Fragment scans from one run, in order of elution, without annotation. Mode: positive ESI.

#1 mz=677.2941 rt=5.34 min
ProductMz | rel. int.
--- | ---
318.099 | 14
441.994 | 11
450.346 | 15
461.012 | 8
489.096 | 10
533.097 | 10
547.058 | 8
549.174 | 14
550.134 | 8
559.030 | 9
561.616 | 11
562.219 | 13
563.346 | 8
565.684 | 14
573.333 | 8
595.393 | 10
600.677 | 10
602.602 | 9
603.938 | 8
609.990 | 9
612.560 | 13
619.434 | 18
632.128 | 13
633.153 | 17
640.386 | 25
641.355 | 24
643.894 | 12
648.220 | 22
649.368 | 25
650.235 | 10
652.851 | 8
658.200 | 37
659.224 | 100
660.227 | 36
668.043 | 12
669.106 | 8

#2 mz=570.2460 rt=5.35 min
ProductMz | rel. int.
--- | ---
245.101 | 4
335.133 | 3
352.153 | 5
392.173 | 15
393.141 | 6
398.153 | 2
399.158 | 17
400.158 | 4
416.232 | 42
417.250 | 10
438.233 | 3
456.139 | 22
457.146 | 3
473.179 | 6
479.176 | 4
488.223 | 3
506.223 | 100
507.211 | 30
552.205 | 15
553.183 | 7

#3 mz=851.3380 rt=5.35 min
ProductMz | rel. int.
--- | ---
286.113 | 13
391.176 | 12
397.088 | 11
455.116 | 12
552.268 | 34
570.325 | 17
651.285 | 14
663.188 | 13
664.265 | 12
666.111 | 16
680.090 | 15
681.231 | 14
688.089 | 23
735.010 | 12
737.351 | 15
758.982 | 19
760.401 | 18
785.333 | 11
786.327 | 33
787.352 | 29
788.356 | 30
797.389 | 27
804.223 | 20
808.305 | 18
814.320 | 42
815.195 | 69
816.325 | 20
821.211 | 16
822.423 | 13
823.599 | 15
824.417 | 11
832.275 | 67
833.268 | 100
834.285 | 90
835.238 | 19
841.359 | 18

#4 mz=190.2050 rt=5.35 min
ProductMz | rel. int.
--- | ---
70.099 | 5
120.135 | 10
130.123 | 2
131.121 | 9
144.116 | 3
145.122 | 6
148.106 | 5
155.058 | 3
157.099 | 4
162.145 | 11
172.161 | 100
173.112 | 15

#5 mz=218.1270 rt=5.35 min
ProductMz | rel. int.
--- | ---
91.043 | 13
120.138 | 4
121.073 | 2
130.044 | 5
133.066 | 2
135.026 | 4
144.061 | 2
145.076 | 2
146.094 | 2
147.061 | 10
148.111 | 3
150.048 | 4
157.137 | 3
158.044 | 4
159.067 | 3
161.023 | 4
162.052 | 6
172.096 | 100
173.083 | 16
174.135 | 12
175.082 | 10
176.030 | 10
177.070 | 5
187.151 | 3
188.041 | 9
189.075 | 33
190.122 | 35
191.134 | 15
199.130 | 5
200.066 | 78
201.062 | 15

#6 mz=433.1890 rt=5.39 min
ProductMz | rel. int.
--- | ---
171.058 | 9
211.150 | 4
223.058 | 6
286.127 | 11
336.167 | 100
337.146 | 21
346.158 | 2

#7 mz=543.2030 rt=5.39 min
ProductMz | rel. int.
--- | ---
268.158 | 6
285.911 | 5
365.276 | 6
378.135 | 14
379.225 | 7
397.119 | 9
412.138 | 6
424.247 | 6
430.177 | 7
446.229 | 9
458.314 | 7
472.176 | 14
473.192 | 8
476.182 | 7
477.211 | 20
478.265 | 12
479.205 | 5
481.154 | 7
484.201 | 5
488.988 | 5
490.141 | 9
498.100 | 16
499.208 | 8
500.073 | 17
506.119 | 5
507.395 | 27
510.562 | 5
514.075 | 6
515.211 | 34
516.294 | 20
520.089 | 7
524.191 | 39
525.183 | 100
526.166 | 50
527.359 | 4
533.873 | 6

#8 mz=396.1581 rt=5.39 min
ProductMz | rel. int.
--- | ---
153.094 | 3
171.124 | 7
183.971 | 3
188.026 | 4
209.941 | 6
214.005 | 7
223.001 | 3
228.163 | 12
238.255 | 4
242.014 | 3
255.260 | 2
262.850 | 3
268.209 | 14
272.000 | 2
281.136 | 3
282.746 | 9
283.351 | 3
293.101 | 4
299.051 | 14
306.260 | 5
311.147 | 9
325.148 | 7
331.911 | 7
332.974 | 4
338.762 | 4
350.080 | 7
351.101 | 7
352.437 | 5
354.213 | 4
360.210 | 3
367.239 | 3
368.216 | 54
369.381 | 4
377.150 | 3
378.176 | 100
379.337 | 10

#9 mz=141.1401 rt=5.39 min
ProductMz | rel. int.
--- | ---
56.967 | 3
84.996 | 54
96.051 | 11
97.979 | 6
113.125 | 100
113.984 | 3

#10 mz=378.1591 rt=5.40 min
ProductMz | rel. int.
--- | ---
123.099 | 10
129.134 | 11
236.206 | 44
238.241 | 15
247.019 | 10
250.123 | 12
252.215 | 27
263.061 | 8
264.103 | 29
265.066 | 13
267.065 | 18
276.141 | 15
288.069 | 8
290.036 | 8
293.148 | 12
303.875 | 12
304.938 | 11
305.933 | 7
307.134 | 10
310.967 | 9
318.157 | 10
319.062 | 15
321.173 | 18
329.026 | 8
330.166 | 9
331.139 | 9
332.141 | 17
333.115 | 25
334.109 | 15
342.071 | 7
349.156 | 20
350.193 | 61
351.163 | 38
359.156 | 28
360.096 | 100
361.105 | 39

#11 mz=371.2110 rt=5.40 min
ProductMz | rel. int.
--- | ---
127.053 | 3
155.101 | 18
171.120 | 2
217.104 | 100
217.875 | 2
268.093 | 16
325.152 | 4
343.074 | 3

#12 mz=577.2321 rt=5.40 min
ProductMz | rel. int.
--- | ---
264.024 | 16
314.252 | 19
331.113 | 16
368.001 | 15
370.894 | 15
382.082 | 23
391.924 | 12
405.029 | 15
415.255 | 17
429.231 | 20
438.456 | 24
451.288 | 23
462.136 | 27
475.311 | 14
477.154 | 16
498.299 | 17
502.007 | 14
503.193 | 17
505.332 | 35
507.221 | 33
509.907 | 37
511.305 | 37
528.229 | 22
531.146 | 18
533.164 | 20
540.100 | 34
541.105 | 59
542.225 | 16
548.304 | 22
549.190 | 27
551.288 | 14
558.313 | 40
559.163 | 100
560.215 | 60
567.613 | 28
569.077 | 26

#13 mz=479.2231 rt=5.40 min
ProductMz | rel. int.
--- | ---
169.175 | 5
196.086 | 3
208.116 | 4
226.097 | 8
254.008 | 4
254.827 | 4
269.142 | 5
283.064 | 7
307.200 | 3
311.113 | 5
337.267 | 10
351.196 | 3
375.058 | 4
381.330 | 11
382.395 | 13
383.151 | 4
392.281 | 15
394.267 | 4
394.938 | 3
405.181 | 5
406.155 | 3
408.143 | 5
408.951 | 4
419.031 | 3
421.058 | 4
421.911 | 9
423.268 | 9
433.228 | 6
434.206 | 5
435.334 | 3
451.227 | 100
452.244 | 27
453.150 | 11
460.040 | 12
461.132 | 48
462.110 | 25

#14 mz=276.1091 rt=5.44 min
ProductMz | rel. int.
--- | ---
120.109 | 7
191.147 | 14
205.072 | 2
219.102 | 100
220.119 | 4
231.107 | 14
233.067 | 10
259.128 | 6

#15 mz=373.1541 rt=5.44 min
ProductMz | rel. int.
--- | ---
254.109 | 100
255.072 | 15
258.161 | 2
284.200 | 3
324.228 | 5
325.057 | 3
326.207 | 3
327.202 | 3
328.138 | 5
329.147 | 2
330.097 | 4
336.195 | 3
345.184 | 8
346.098 | 2
354.171 | 9
355.161 | 33
356.086 | 9
356.994 | 4

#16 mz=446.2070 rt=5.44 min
ProductMz | rel. int.
--- | ---
171.034 | 2
188.112 | 6
242.153 | 10
299.157 | 4
333.141 | 3
375.085 | 3
401.125 | 3
418.169 | 100
419.169 | 26
428.148 | 12
429.155 | 3

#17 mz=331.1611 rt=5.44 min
ProductMz | rel. int.
--- | ---
129.026 | 2
143.126 | 19
161.015 | 12
171.038 | 54
171.994 | 8
214.167 | 7
218.126 | 12
242.099 | 100
243.140 | 11
260.169 | 5
285.159 | 6
313.135 | 15
314.190 | 2

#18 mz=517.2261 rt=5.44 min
ProductMz | rel. int.
--- | ---
214.169 | 4
281.130 | 4
300.011 | 5
313.082 | 14
314.161 | 5
331.139 | 4
363.093 | 5
370.072 | 15
374.189 | 4
385.141 | 4
399.163 | 5
401.215 | 4
402.050 | 6
403.030 | 5
404.187 | 4
405.057 | 6
428.276 | 7
433.195 | 6
442.224 | 8
446.209 | 8
450.078 | 7
451.048 | 5
452.309 | 4
469.167 | 5
472.195 | 19
473.156 | 17
480.191 | 6
481.227 | 10
482.132 | 12
488.465 | 8
489.190 | 100
490.223 | 38
498.229 | 12
499.235 | 73
500.229 | 26
503.133 | 6

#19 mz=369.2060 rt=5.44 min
ProductMz | rel. int.
--- | ---
183.154 | 5
238.141 | 18
239.142 | 2
256.080 | 9
324.041 | 3
325.195 | 8
340.291 | 12
341.207 | 100
342.125 | 6
351.180 | 34
352.127 | 4

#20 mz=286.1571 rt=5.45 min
ProductMz | rel. int.
--- | ---
183.143 | 31
184.152 | 3
189.045 | 11
211.146 | 100
212.091 | 7

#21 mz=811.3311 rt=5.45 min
ProductMz | rel. int.
--- | ---
285.233 | 11
286.110 | 15
356.250 | 4
357.047 | 3
368.123 | 13
369.156 | 2
396.182 | 25
397.136 | 5
399.072 | 2
414.122 | 2
438.197 | 4
456.252 | 2
481.227 | 6
482.101 | 4
483.188 | 2
499.171 | 14
500.143 | 3
509.210 | 32
510.140 | 7
526.346 | 5
527.221 | 100
528.254 | 16
640.304 | 5
679.218 | 6
680.228 | 3
697.282 | 15
698.280 | 6
793.288 | 14
794.313 | 9

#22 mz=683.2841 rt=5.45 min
ProductMz | rel. int.
--- | ---
285.077 | 2
286.125 | 3
353.183 | 3
370.244 | 10
371.212 | 2
398.204 | 21
399.186 | 5
438.167 | 4
453.174 | 2
509.216 | 5
513.178 | 4
524.238 | 17
525.208 | 4
527.204 | 3
552.196 | 13
553.286 | 2
566.184 | 4
570.297 | 4
584.259 | 4
612.258 | 3
638.216 | 3
655.328 | 36
656.273 | 8
664.224 | 2
665.260 | 100
666.254 | 20
667.214 | 2

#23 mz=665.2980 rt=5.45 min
ProductMz | rel. int.
--- | ---
286.111 | 23
335.292 | 3
363.179 | 3
364.234 | 3
379.119 | 9
380.087 | 9
381.022 | 4
399.150 | 6
420.170 | 5
435.160 | 3
438.231 | 6
463.254 | 7
478.183 | 8
491.237 | 4
495.188 | 4
506.241 | 7
509.247 | 6
523.141 | 5
526.175 | 4
534.213 | 18
535.285 | 19
548.158 | 6
550.272 | 5
552.171 | 12
553.151 | 7
566.244 | 50
567.198 | 10
590.477 | 3
594.203 | 6
620.252 | 5
629.219 | 5
636.232 | 9
637.279 | 100
638.312 | 34
647.333 | 71
648.302 | 26

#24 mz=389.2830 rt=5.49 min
ProductMz | rel. int.
--- | ---
245.213 | 15
246.144 | 2
323.178 | 88
324.115 | 16
353.157 | 13
371.213 | 100
372.210 | 11

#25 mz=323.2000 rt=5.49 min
ProductMz | rel. int.
--- | ---
96.061 | 9
141.111 | 4
164.099 | 100
165.089 | 10
210.120 | 100
211.059 | 10
277.203 | 67
278.108 | 19
305.178 | 3

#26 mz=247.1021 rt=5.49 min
ProductMz | rel. int.
--- | ---
144.017 | 26
188.052 | 3
201.104 | 5
202.089 | 10
229.083 | 100
230.056 | 33

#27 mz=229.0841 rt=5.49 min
ProductMz | rel. int.
--- | ---
144.031 | 4
156.029 | 77
157.012 | 5
168.163 | 45
169.067 | 8
170.088 | 11
183.045 | 100
184.051 | 18
185.140 | 18
186.015 | 2
194.046 | 3
201.118 | 7
202.056 | 4
212.079 | 4

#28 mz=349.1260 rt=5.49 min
ProductMz | rel. int.
--- | ---
130.063 | 4
144.058 | 5
156.082 | 6
168.081 | 4
170.063 | 3
173.076 | 9
184.098 | 11
202.048 | 45
202.944 | 3
212.042 | 11
224.203 | 4
229.108 | 26
230.129 | 24
234.020 | 3
236.001 | 3
245.069 | 3
254.032 | 6
258.167 | 10
259.036 | 3
260.136 | 3
271.127 | 11
272.024 | 4
276.164 | 5
284.079 | 4
285.046 | 4
290.103 | 5
296.068 | 5
301.076 | 3
303.176 | 3
313.103 | 10
314.108 | 11
320.089 | 4
321.093 | 10
330.097 | 10
331.164 | 100
332.144 | 44

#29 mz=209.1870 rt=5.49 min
ProductMz | rel. int.
--- | ---
137.109 | 2
149.119 | 21
161.115 | 10
163.141 | 24
164.137 | 2
165.111 | 7
173.049 | 6
181.071 | 2
191.125 | 100
192.102 | 9

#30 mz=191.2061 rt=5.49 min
ProductMz | rel. int.
--- | ---
135.088 | 6
136.071 | 2
137.104 | 2
147.087 | 5
148.132 | 7
149.155 | 31
150.093 | 4
161.167 | 25
163.125 | 100
164.104 | 13
173.098 | 37
174.061 | 4

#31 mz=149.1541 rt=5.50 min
ProductMz | rel. int.
--- | ---
79.106 | 5
81.006 | 2
91.106 | 4
95.046 | 5
97.136 | 2
107.081 | 3
108.990 | 3
117.106 | 4
120.012 | 5
121.117 | 26
122.062 | 4
132.045 | 23
132.970 | 20
134.129 | 100
145.006 | 6

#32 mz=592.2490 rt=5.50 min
ProductMz | rel. int.
--- | ---
268.294 | 8
348.932 | 11
382.198 | 26
393.121 | 9
421.292 | 8
429.396 | 8
430.120 | 9
450.239 | 10
477.282 | 9
479.208 | 24
494.045 | 8
495.238 | 12
512.103 | 10
517.273 | 12
520.239 | 8
525.173 | 12
526.123 | 41
528.084 | 16
535.109 | 11
536.512 | 15
546.193 | 14
547.183 | 18
548.262 | 15
555.232 | 23
556.233 | 21
557.150 | 38
563.338 | 12
564.313 | 35
565.456 | 12
568.233 | 10
573.209 | 37
574.192 | 100
575.178 | 91
576.043 | 9
582.994 | 16
584.146 | 12

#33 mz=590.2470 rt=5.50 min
ProductMz | rel. int.
--- | ---
302.115 | 6
374.098 | 7
380.126 | 13
381.197 | 7
383.303 | 8
390.209 | 5
400.099 | 7
402.073 | 5
435.296 | 7
446.115 | 12
459.190 | 29
461.151 | 5
462.118 | 7
475.309 | 7
476.135 | 7
491.161 | 6
493.256 | 5
512.186 | 6
514.197 | 6
515.502 | 7
524.273 | 48
525.128 | 7
530.099 | 5
536.260 | 23
543.826 | 5
545.335 | 6
554.317 | 37
555.251 | 16
562.210 | 17
563.254 | 6
570.144 | 7
572.214 | 100
573.187 | 63
573.972 | 17
575.830 | 8
582.120 | 6

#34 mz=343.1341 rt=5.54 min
ProductMz | rel. int.
--- | ---
127.040 | 22
155.023 | 65
189.098 | 100
267.985 | 30
286.081 | 2
325.678 | 2

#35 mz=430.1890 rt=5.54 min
ProductMz | rel. int.
--- | ---
172.109 | 9
283.088 | 5
302.138 | 3
385.097 | 11
386.001 | 3
402.194 | 100
403.215 | 18
412.181 | 28
413.097 | 8

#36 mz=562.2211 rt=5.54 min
ProductMz | rel. int.
--- | ---
406.190 | 3
434.269 | 18
435.170 | 4
491.225 | 100
492.170 | 32
492.915 | 3
534.331 | 47
535.249 | 10
536.021 | 2

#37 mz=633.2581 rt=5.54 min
ProductMz | rel. int.
--- | ---
378.113 | 14
389.187 | 10
399.080 | 9
405.149 | 11
406.303 | 11
414.261 | 28
434.170 | 16
444.202 | 10
504.302 | 9
505.939 | 9
518.132 | 24
520.109 | 15
534.284 | 9
554.096 | 9
562.212 | 60
563.143 | 26
566.173 | 51
567.197 | 22
568.039 | 12
578.318 | 34
579.166 | 12
580.055 | 13
584.227 | 11
588.085 | 13
589.117 | 11
590.202 | 14
596.208 | 95
597.266 | 52
601.895 | 14
604.147 | 18
605.233 | 30
606.401 | 11
614.242 | 100
615.334 | 77
616.247 | 35
623.433 | 25

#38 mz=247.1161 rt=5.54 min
ProductMz | rel. int.
--- | ---
100.032 | 5
120.106 | 22
125.090 | 3
127.069 | 6
136.099 | 100
137.060 | 6
153.067 | 24
163.079 | 3
173.117 | 5
175.195 | 3
176.164 | 3
184.110 | 6
202.119 | 90
203.082 | 20
204.061 | 6
218.122 | 3
219.031 | 20
220.085 | 5
229.148 | 50
230.063 | 14

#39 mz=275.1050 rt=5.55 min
ProductMz | rel. int.
--- | ---
107.105 | 21
110.018 | 3
126.095 | 6
159.955 | 2
164.208 | 2
165.854 | 4
177.021 | 5
186.163 | 2
191.092 | 15
192.100 | 5
201.137 | 4
201.926 | 3
203.108 | 3
206.192 | 3
214.102 | 2
215.087 | 3
217.982 | 3
220.041 | 3
228.163 | 6
229.118 | 43
230.074 | 13
230.993 | 4
232.071 | 8
233.106 | 2
234.089 | 3
244.160 | 2
245.032 | 5
246.075 | 18
247.084 | 100
248.101 | 23
255.980 | 8
257.069 | 19
258.035 | 14

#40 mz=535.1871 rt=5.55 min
ProductMz | rel. int.
--- | ---
251.015 | 5
262.960 | 7
347.040 | 6
362.209 | 8
363.120 | 5
371.000 | 7
382.933 | 6
389.240 | 8
391.045 | 10
407.945 | 7
419.381 | 10
420.189 | 16
422.413 | 10
433.961 | 6
435.126 | 8
457.053 | 6
464.054 | 7
466.272 | 6
468.181 | 7
469.170 | 54
470.116 | 10
487.311 | 5
488.075 | 9
490.197 | 5
492.418 | 6
497.772 | 10
499.136 | 100
502.187 | 10
506.225 | 17
507.334 | 18
510.447 | 8
511.109 | 7
516.222 | 54
517.220 | 68
518.079 | 7
526.382 | 19

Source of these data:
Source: Trichophyton erinacei
Instrument: Orbitrap Fusion
Sample: medium: Sabouraud dextrose broth; extract: HP-20 resin, acetone eluate; material: culture broth extract; strain: IMI 101051
Dataset: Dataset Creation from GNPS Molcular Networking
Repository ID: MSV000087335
